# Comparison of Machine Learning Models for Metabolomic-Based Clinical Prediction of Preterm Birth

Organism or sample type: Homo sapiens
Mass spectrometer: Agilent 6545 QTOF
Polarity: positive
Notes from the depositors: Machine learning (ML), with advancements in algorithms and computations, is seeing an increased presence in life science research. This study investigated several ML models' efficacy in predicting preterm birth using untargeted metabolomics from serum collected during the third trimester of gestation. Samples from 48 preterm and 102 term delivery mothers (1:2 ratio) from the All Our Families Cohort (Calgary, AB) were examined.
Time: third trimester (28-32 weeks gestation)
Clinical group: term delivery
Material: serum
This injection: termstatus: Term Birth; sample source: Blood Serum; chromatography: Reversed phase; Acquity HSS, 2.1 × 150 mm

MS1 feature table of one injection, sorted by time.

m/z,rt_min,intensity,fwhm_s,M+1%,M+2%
92.015,0.74,7.2e2,3,-,-
161.029,0.74,7.0e2,3,-,-
91.014,0.75,4.7e3,3,-,-
73.532,0.75,2.8e3,4,-,-
126.999,0.75,2.5e3,3,-,-
168.025,0.75,1.5e3,3,-,-
68.982,0.75,1.5e3,4,-,-
82.014,0.75,8.1e2,3,-,-
93.011,0.75,8.0e2,3,-,-
66.018,0.76,1.7e3,3,-,-
157.083,0.76,1.2e3,29,-,-
223.988,0.76,8.4e2,4,-,-
309.164,0.76,2.0e3,2,-,-
116.070,0.76,7.5e2,2,-,-
130.086,0.77,3.1e3,3,-,-
133.097,0.77,8.0e2,2,-,-
146.080,0.77,7.7e2,2,-,-
156.076,0.78,2.3e3,4,-,-
310.185,0.78,7.7e2,3,-,-
272.943,0.78,1.6e3,2,-,-
204.957,0.78,1.3e3,2,-,-
288.921,0.78,1.0e3,3,-,-
220.933,0.78,1.0e3,3,-,-
340.930,0.78,8.0e2,2,-,-
408.917,0.78,7.5e2,3,-,-
243.941,0.79,7.8e2,3,-,-
189.159,0.79,2.3e3,4,-,-
287.069,0.80,9.7e2,3,-,-
259.063,0.80,8.4e2,3,-,-
169.095,0.81,1.8e3,4,-,-
327.050,0.81,2.6e3,3,-,-
940.818,0.82,7.9e2,2,-,-
200.040,0.82,7.2e2,3,-,-
906.823,0.82,4.6e3,2,12,-
974.809,0.82,3.0e3,2,-,-
668.867,0.82,1.6e3,2,-,-
736.854,0.82,1.4e3,2,-,-
804.842,0.82,1.1e3,2,-,-
600.879,0.82,1.1e3,2,-,-
872.829,0.82,9.7e2,2,-,-
310.911,0.82,9.1e2,3,-,-
106.950,0.82,7.7e2,3,-,-
355.056,0.82,7.0e2,3,-,-
448.177,0.83,2.6e3,1,-,-
446.886,0.83,1.5e3,3,-,-
378.898,0.83,1.3e3,3,-,-
514.873,0.83,7.8e2,3,-,-
484.052,0.83,4.5e3,3,-,-
454.202,0.83,1.5e3,1,-,-
552.039,0.83,1.1e3,3,-,-
620.026,0.83,8.0e2,2,-,-
302.073,0.83,7.8e2,3,-,-
198.974,0.83,7.7e2,3,-,-
221.018,0.84,5.1e3,4,-,-
556.858,0.84,2.9e3,1,-,-
692.832,0.84,2.7e3,1,-,-
624.845,0.84,2.5e3,1,-,-
760.819,0.84,1.9e3,1,-,-
420.883,0.84,5.1e3,1,-,-
352.896,0.84,4.1e3,2,-,-
488.870,0.84,3.1e3,2,-,-
422.881,0.84,1.3e3,1,-,-
354.894,0.84,1.2e3,2,-,-
546.828,0.84,1.2e3,1,-,-
673.167,0.84,7.0e2,2,-,-
410.854,0.85,1.9e3,2,-,-
232.896,0.85,1.4e3,2,-,-
284.909,0.85,1.3e3,2,-,-
412.852,0.85,1.2e3,2,-,-
478.842,0.85,1.1e3,2,-,-
191.040,0.85,1.0e3,6,-,-
344.865,0.85,9.5e2,2,-,-
480.838,0.85,8.2e2,1,-,-
342.867,0.86,1.4e3,2,-,-
274.880,0.86,8.9e2,3,-,-
402.822,0.86,7.8e2,2,-,-
364.052,0.86,1.1e3,4,-,-
400.825,0.86,9.8e2,2,-,-
406.036,0.86,7.2e2,3,-,-
208.891,0.87,1.7e3,3,-,-
553.167,0.87,9.1e2,3,-,-
392.793,0.87,7.2e2,2,-,-
206.893,0.88,2.7e3,3,-,-
266.849,0.88,9.1e2,2,-,-
264.852,0.88,8.6e2,2,-,-
383.114,0.91,3.3e3,7,11,-
90.091,0.91,1.8e3,20,-,-
227.125,0.91,5.0e3,2,-,-
80.947,0.91,4.8e3,8,-,-
254.823,0.91,2.9e3,4,-,-
258.817,0.91,1.7e3,4,-,-
219.026,0.91,1.7e3,6,-,-
430.695,0.91,1.4e3,3,-,-
96.922,0.91,1.2e3,6,-,-
137.071,0.91,1.1e3,11,-,-
152.022,0.91,1.0e3,4,-,-
312.781,0.91,9.9e2,4,-,-
370.739,0.91,7.9e2,4,-,-
434.688,0.91,7.4e2,3,-,-
490.650,0.91,7.3e2,3,-,-
256.820,0.92,4.1e3,4,-,-
196.864,0.92,2.2e3,5,-,-
314.778,0.92,1.6e3,4,-,-
318.969,0.92,1.3e3,6,-,-
432.692,0.92,1.2e3,3,-,-
494.840,0.92,7.8e2,6,-,-
138.906,0.92,6.9e2,6,-,-
198.862,0.92,2.3e3,4,-,-
82.945,0.92,1.3e3,7,-,-
261.010,0.92,1.2e3,6,-,-
374.734,0.92,1.2e3,4,-,-
154.058,0.92,1.2e3,7,-,-
316.775,0.92,1.0e3,3,-,-
372.736,0.93,1.7e3,4,-,-
378.923,0.93,9.6e2,6,-,-
182.057,0.93,5.1e3,3,6,-
219.170,0.93,4.6e3,4,10,-
396.008,0.93,1.3e3,7,-,-
279.142,0.94,7.2e2,3,-,-
247.200,0.94,2.3e3,3,13,-
340.047,0.94,2.0e3,9,-,-
257.160,0.94,1.7e3,7,-,-
275.170,0.94,1.5e3,6,-,-
309.177,0.94,1.3e3,3,-,-
228.170,0.94,1.1e3,2,-,-
376.927,0.94,9.5e2,6,-,-
305.206,0.94,8.9e2,6,-,-
398.004,0.94,7.8e2,7,-,-
320.965,0.94,7.8e2,7,-,-
287.195,0.95,2.0e3,6,16,-
291.190,0.95,1.5e3,4,-,-
214.140,0.95,2.0e3,3,-,-
332.166,0.95,1.1e3,4,-,-
342.211,0.95,8.9e2,4,-,-
153.102,0.95,8.5e2,5,-,-
113.107,0.96,5.6e3,3,-,-
276.216,0.96,1.3e3,5,-,-
143.118,0.96,1.1e3,4,-,-
270.957,0.96,8.8e2,4,-,-
174.149,0.97,3.1e3,5,13,-
180.101,0.97,2.1e3,7,-,-
158.153,0.97,1.9e3,6,-,-
203.142,0.97,1.8e3,7,-,-
123.091,0.97,1.8e3,4,-,-
154.084,0.97,1.6e3,8,-,-
116.107,0.97,1.1e3,4,-,-
215.139,0.97,1.0e3,8,-,-
262.065,0.97,9.9e2,6,-,-
174.122,0.97,9.5e2,5,-,-
184.107,0.97,9.0e2,7,-,-
195.073,0.97,7.5e2,4,-,-
205.059,0.97,7.2e2,5,-,-
241.154,0.97,2.0e3,8,22,-
204.055,0.97,1.9e3,13,-,-
158.117,0.97,1.5e3,7,-,-
169.058,0.97,1.4e3,11,-,-
208.094,0.97,1.3e3,7,-,-
176.127,0.97,1.1e3,8,-,-
102.091,0.97,8.8e2,11,-,-
208.153,0.97,8.1e2,5,-,-
254.099,0.97,8.0e2,9,-,-
311.195,0.97,7.0e2,7,-,-
302.123,0.98,1.3e3,6,-,-
537.192,0.98,1.0e3,5,-,-
147.076,0.99,2.6e3,13,-,-
198.073,0.99,1.4e3,10,-,-
213.123,0.99,1.9e3,8,-,-
174.095,0.99,1.0e3,8,-,-
320.157,0.99,7.9e2,7,-,-
178.122,0.99,7.3e2,5,-,-
282.095,1.00,2.9e3,8,-,-
178.107,1.00,2.0e3,11,-,-
120.065,1.00,1.1e3,12,-,-
170.079,1.00,9.7e2,11,-,-
242.100,1.00,9.2e2,7,-,-
214.129,1.00,8.6e2,7,-,-
282.118,1.00,7.9e2,7,-,-
210.111,1.00,7.2e2,6,-,-
182.080,1.01,2.7e3,9,10,-
110.071,1.01,8.6e2,9,-,-
210.073,1.01,8.4e2,9,-,-
160.097,1.02,3.8e3,9,-,-
299.195,1.02,8.7e2,9,-,-
214.071,1.02,5.0e3,8,-,-
208.068,1.02,2.9e3,9,-,-
150.058,1.02,2.3e3,8,-,-
231.083,1.02,2.0e3,10,14,-
188.128,1.02,1.8e3,10,-,-
146.081,1.02,1.6e3,9,-,-
262.127,1.02,1.4e3,8,-,-
234.066,1.02,1.2e3,13,-,-
156.063,1.02,1.1e3,10,-,-
291.067,1.02,7.9e2,10,-,-
152.068,1.03,3.8e3,11,-,-
186.112,1.03,2.6e3,8,-,-
224.089,1.03,1.2e3,8,-,-
212.089,1.03,7.5e2,10,-,-
90.054,1.03,7.1e2,12,-,-
214.106,1.03,7.0e2,8,-,-
240.083,1.03,4.0e3,8,13,-
